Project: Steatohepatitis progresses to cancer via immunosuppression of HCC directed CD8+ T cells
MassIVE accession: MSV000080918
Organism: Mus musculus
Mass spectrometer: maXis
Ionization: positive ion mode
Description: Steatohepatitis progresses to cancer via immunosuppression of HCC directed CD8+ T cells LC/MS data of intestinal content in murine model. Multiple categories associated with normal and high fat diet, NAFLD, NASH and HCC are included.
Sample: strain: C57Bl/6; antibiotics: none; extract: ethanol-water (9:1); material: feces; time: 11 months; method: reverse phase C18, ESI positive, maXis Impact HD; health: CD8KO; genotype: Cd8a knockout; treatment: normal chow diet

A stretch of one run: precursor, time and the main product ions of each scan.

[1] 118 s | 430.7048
84.0805 140
86.0958 164
110.0673 198
133.0653 201
143.1181 151
159.0744 116
198.0899 206
245.1164 164
254.1675 130
269.1149 130
301.1590 137
407.3975 116
425.9098 111
428.1236 161
428.1991 135
428.2430 299
428.7142 137
430.7043 999

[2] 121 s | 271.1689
81.0730 92
96.0840 119
127.0880 178
129.1065 86
138.1068 86
175.1195 105
207.1480 99
210.0921 92
210.9988 129
222.1286 86
226.1261 208
226.1590 119
228.8280 109
230.0080 112
238.0686 92
253.1750 105
269.1844 89
271.1686 999

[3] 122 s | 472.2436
102.0620 150
129.1038 232
143.1197 364
171.1113 205
181.1003 291
183.1514 178
185.0920 150
200.1504 148
209.0939 337
224.1043 137
260.2009 214
351.2007 346
357.2502 159
464.2301 146
464.5672 198
470.5327 159
470.7075 141
472.2452 999

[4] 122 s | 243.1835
85.0118 130
85.0280 201
93.0214 130
102.0922 381
112.0266 126
129.1042 165
130.0505 150
130.0880 126
174.0791 134
178.0844 130
181.1014 134
184.0751 169
185.0829 197
206.1281 126
221.1527 142
230.0246 177
240.1799 177
243.1849 999

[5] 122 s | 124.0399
106.0292 67
124.0397 999

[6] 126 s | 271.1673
87.0268 43
112.0863 37
130.0670 40
130.0939 66
133.0360 36
136.0779 203
144.0896 46
168.0354 43
175.1229 39
191.0956 55
207.0128 39
215.0845 42
218.0841 48
220.1078 37
242.1300 60
251.0825 47
260.1548 65
271.1665 999

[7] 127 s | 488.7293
84.0815 107
86.1016 98
120.0811 916
127.0856 120
129.1029 187
171.0773 104
177.1033 145
255.1486 113
272.1789 129
276.1381 277
343.2087 200
424.6929 167
453.2123 108
458.2303 132
479.7320 113
485.9221 92
486.7653 122
488.7313 999

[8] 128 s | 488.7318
84.0800 236
86.0946 97
116.0664 129
120.0803 550
121.0844 91
129.0673 104
129.1030 258
171.1140 86
173.0916 121
177.0987 164
185.0631 92
244.1663 86
255.1495 177
319.1711 97
347.1704 175
396.2442 91
424.7014 122
488.7353 999

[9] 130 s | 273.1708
84.0787 353
86.0948 302
102.0547 217
118.0889 230
124.0387 183
129.1040 778
142.0555 208
159.0766 999
160.0810 153
187.0760 196
197.1254 217
201.9852 213
209.1268 174
242.1955 412
245.1688 187
270.1988 153
271.1682 799
273.1688 753

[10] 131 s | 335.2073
84.0440 242
120.0814 441
129.1042 205
143.1185 497
148.0769 186
160.9909 172
237.1369 214
247.1067 251
250.1578 999
251.1591 311
259.1125 181
268.1278 177
274.1861 218
289.1836 186
298.1673 177
318.1532 172
333.1701 218
333.2762 358

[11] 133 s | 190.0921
86.9902 140
98.0047 136
98.9724 54
101.0398 78
144.1019 235
146.9592 107
148.0363 120
148.8489 157
149.9675 99
167.9812 91
173.0698 264
190.0939 999

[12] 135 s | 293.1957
102.0918 97
123.1150 235
128.0664 102
129.1021 156
141.1027 102
146.0640 83
148.1136 104
149.0825 83
173.1240 97
193.1411 443
202.1035 274
233.1240 104
247.1544 97
261.8436 86
265.0341 156
271.0991 107
286.2101 94
293.1945 999
